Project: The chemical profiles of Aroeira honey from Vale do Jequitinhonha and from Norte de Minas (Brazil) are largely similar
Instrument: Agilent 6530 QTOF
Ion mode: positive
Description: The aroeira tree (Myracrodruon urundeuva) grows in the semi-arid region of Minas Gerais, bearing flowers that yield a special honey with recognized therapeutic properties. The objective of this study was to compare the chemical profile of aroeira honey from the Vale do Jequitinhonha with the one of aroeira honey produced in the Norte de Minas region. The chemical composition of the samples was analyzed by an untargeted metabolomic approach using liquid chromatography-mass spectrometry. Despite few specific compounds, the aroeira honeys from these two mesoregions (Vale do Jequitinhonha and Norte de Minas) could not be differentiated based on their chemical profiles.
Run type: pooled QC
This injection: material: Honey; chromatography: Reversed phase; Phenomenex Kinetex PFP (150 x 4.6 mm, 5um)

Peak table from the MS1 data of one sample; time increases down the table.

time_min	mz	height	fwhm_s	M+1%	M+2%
5.07	232.153	1.9e3	10	-	-
5.08	232.134	2.3e3	16	-	-
5.08	316.136	2.2e3	20	-	-
5.08	128.072	1.2e3	5	-	-
5.09	144.102	1.8e3	31	-	-
5.10	365.105	1.7e3	9	-	-
5.10	100.955	1.5e3	7	-	-
5.10	216.979	1.2e3	6	-	-
5.10	143.034	2.7e3	21	-	-
5.10	134.893	1.9e3	12	-	-
5.10	441.298	1.2e3	21	-	-
5.11	275.111	4.8e3	11	-	-
5.11	161.063	2.3e3	25	-	-
5.11	298.130	1.2e3	5	-	-
5.12	126.949	1.4e3	11	-	-
5.13	129.057	1.3e3	5	-	-
5.13	328.132	1.1e3	4	-	-
5.16	128.951	3.3e3	183	-	-
5.16	122.096	2.6e3	3	-	-
5.16	109.944	2.1e3	2	-	-
5.16	329.172	2.0e3	22	-	-
5.16	125.927	1.3e3	5	-	-
5.16	248.149	3.0e3	18	-	-
5.16	124.040	1.2e3	16	-	-
5.16	353.302	1.1e3	13	-	-
5.18	125.024	1.4e3	29	-	-
5.18	488.176	1.1e3	17	-	-
5.20	189.064	1.3e3	4	-	-
5.21	189.066	1.6e3	4	-	-
5.21	127.073	1.2e3	11	-	-
5.21	441.806	1.1e3	11	-	-
5.21	136.074	1.8e3	4	-	-
5.21	122.969	1.7e3	6	-	-
5.22	506.187	3.5e3	13	23	-
5.23	316.139	1.4e3	11	-	-
5.23	136.070	1.2e3	4	-	-
5.24	158.997	1.2e3	3	-	-
5.25	240.943	3.1e3	85	-	-
5.25	276.194	2.2e3	4	-	-
5.25	141.959	1.7e3	18	-	-
5.25	273.182	1.2e3	20	-	-
5.25	286.093	1.1e3	6	-	-
5.26	133.928	2.4e3	34	-	-
5.26	365.109	1.4e3	13	-	-
5.27	287.111	2.2e3	17	28	-
5.27	150.092	2.1e3	8	-	-
5.27	132.044	1.2e3	6	-	-
5.28	203.081	1.7e3	6	-	-
5.28	296.113	1.6e3	8	-	-
5.28	170.995	1.4e3	26	-	-
5.28	132.046	1.3e3	6	-	-
5.29	265.022	1.4e3	8	-	-
5.29	179.070	1.2e3	14	-	-
5.30	122.096	3.5e3	4	-	-
5.30	109.943	2.1e3	3	-	-
5.30	122.054	1.5e3	6	-	-
5.30	107.068	1.3e3	6	-	-
5.30	125.928	1.1e3	3	-	-
5.31	158.060	1.7e3	8	-	-
5.31	137.964	1.5e3	6	-	-
5.31	136.075	1.2e3	7	-	-
5.32	130.065	1.8e3	7	-	-
5.32	140.957	1.7e3	64	-	-
5.32	175.088	1.3e3	7	-	-
5.32	327.132	1.3e3	4	-	-
5.33	116.931	1.9e3	26	-	-
5.33	160.075	1.3e3	13	-	-
5.33	353.304	1.3e3	23	-	-
5.34	279.158	1.9e3	22	-	-
5.34	265.024	1.7e3	4	-	-
5.34	441.800	1.2e3	8	-	-
5.35	144.101	1.4e3	6	-	-
5.37	181.098	2.3e3	7	-	-
5.37	234.152	1.2e3	6	-	-
5.37	144.103	1.2e3	9	-	-
5.37	330.157	1.1e3	5	-	-
5.37	236.148	1.1e3	17	-	-
5.38	438.199	1.4e3	10	-	-
5.39	456.208	2.9e3	23	26	-
5.39	178.097	1.5e3	9	-	-
5.39	149.060	1.4e3	4	-	-
5.39	371.316	1.1e3	26	-	-
5.40	414.270	2.0e3	38	-	-
5.40	943.987	1.1e3	9	-	-
5.41	148.039	1.2e3	6	-	-
5.41	219.078	1.2e3	4	-	-
5.42	182.997	2.3e3	5	-	-
5.42	114.949	1.1e3	8	-	-
5.43	237.087	3.8e3	6	-	-
5.43	128.049	1.8e3	6	-	-
5.43	259.071	1.2e3	4	-	-
5.43	164.985	1.1e3	4	-	-
5.43	241.155	2.9e3	31	-	-
5.44	365.103	1.7e3	4	-	-
5.45	265.023	1.3e3	9	-	-
5.45	174.992	1.2e3	17	-	-
5.46	122.966	1.8e3	4	-	-
5.46	175.919	1.1e3	15	-	-
5.47	122.097	2.9e3	4	-	-
5.47	109.943	1.6e3	4	-	-
5.47	340.137	1.5e3	8	-	-
5.47	329.084	1.1e3	8	-	-
5.48	106.066	5.0e3	10	-	-
5.48	194.084	1.1e3	7	-	-
5.49	312.144	1.8e3	8	-	-
5.49	204.059	1.1e3	4	-	-
5.50	136.062	1.1e3	6	-	-
5.51	299.113	1.4e3	5	-	-
5.51	353.299	1.2e3	11	-	-
5.52	331.102	1.4e3	6	-	-
5.52	263.104	1.3e3	8	-	-
5.52	159.027	1.2e3	7	-	-
5.53	221.093	1.7e3	6	-	-
5.54	306.135	3.3e3	6	-	-
5.54	203.082	1.4e3	7	-	-
5.54	263.101	1.3e3	4	-	-
5.54	412.217	2.5e3	11	31	-
5.54	365.106	1.5e3	13	-	-
5.54	405.130	1.4e3	9	-	-
5.57	320.123	1.6e3	5	-	-
5.58	289.090	4.8e3	7	-	-
5.58	141.002	1.7e3	14	-	-
5.59	180.973	1.1e3	5	-	-
5.59	149.059	1.3e3	4	-	-
5.60	170.081	1.6e3	4	-	-
5.60	204.057	1.1e3	7	-	-
5.61	103.054	2.5e3	4	-	-
5.61	252.124	1.5e3	6	-	-
5.63	144.065	2.1e3	6	-	-
5.63	118.066	2.0e3	6	-	-
5.63	339.156	1.4e3	5	-	-
5.63	365.130	1.1e3	6	-	-
5.64	102.128	2.8e3	21	-	-
5.64	365.136	1.3e3	4	-	-
5.65	194.118	1.8e3	23	-	-
5.65	124.039	1.6e3	17	-	-
5.65	152.901	1.6e3	9	-	-
5.65	180.102	1.4e3	5	-	-
5.65	147.062	1.4e3	4	-	-
5.65	326.121	1.0e3	10	-	-
5.66	229.058	1.8e3	5	-	-
5.67	441.799	1.3e3	6	-	-
5.67	234.152	1.1e3	3	-	-
5.68	353.305	1.3e3	6	-	-
5.69	122.097	2.5e3	4	-	-
5.69	122.968	1.9e3	20	-	-
5.70	121.029	2.6e3	15	-	-
5.70	320.114	2.5e3	7	-	-
5.70	255.268	1.5e3	3	-	-
5.70	297.241	1.4e3	19	-	-
5.70	203.080	1.1e3	8	-	-
5.70	175.087	1.1e3	4	-	-
5.70	315.155	1.2e3	5	-	-
5.71	131.930	4.5e3	190	-	-
5.72	231.077	2.4e3	6	-	-
5.72	130.066	1.5e3	6	-	-
5.73	430.156	1.3e3	7	-	-
5.74	478.390	3.9e3	7	34	-
5.74	365.105	1.3e3	3	-	-
5.77	270.134	2.6e3	6	-	-
5.77	338.129	1.1e3	4	-	-
5.78	116.931	1.8e3	27	-	-
5.80	135.044	1.5e3	13	-	-
5.80	943.991	1.1e3	15	-	-
5.80	133.065	1.1e3	4	-	-
5.81	174.991	1.1e3	13	-	-
5.81	254.140	1.2e3	5	-	-
5.81	441.795	1.2e3	3	-	-
5.81	154.975	1.2e3	24	-	-
5.81	219.047	1.1e3	19	-	-
5.82	140.071	5.0e3	5	16	-
5.82	265.024	1.8e3	28	-	-
5.82	170.997	1.4e3	19	-	-
5.82	162.132	1.1e3	4	-	-
5.83	251.168	4.3e3	24	21	-
5.83	290.114	1.5e3	5	-	-
5.83	149.061	1.4e3	5	-	-
5.83	166.958	1.3e3	4	-	-
5.83	299.115	1.3e3	6	-	-
5.84	152.981	1.7e3	58	-	-
5.85	329.172	1.6e3	21	-	-
5.86	273.185	1.2e3	16	-	-
5.87	176.092	1.5e3	23	-	-
5.87	254.995	1.1e3	17	-	-
5.88	365.105	1.8e3	8	-	-
5.88	138.966	1.5e3	4	-	-
5.88	141.956	1.1e3	6	-	-
5.89	322.129	2.4e3	6	29	-
5.89	234.158	2.0e3	15	-	-
5.89	543.183	1.7e3	5	-	-
5.89	382.147	1.3e3	18	-	-
5.90	339.155	2.7e3	4	-	-
5.90	111.044	1.7e3	24	-	-
5.90	134.943	1.3e3	6	-	-
5.90	263.093	1.2e3	4	-	-
5.91	399.137	1.5e3	7	-	-
5.91	152.057	1.2e3	4	-	-
5.91	399.141	1.2e3	6	-	-
5.92	160.076	4.0e3	5	-	-
5.92	135.044	1.8e3	11	-	-
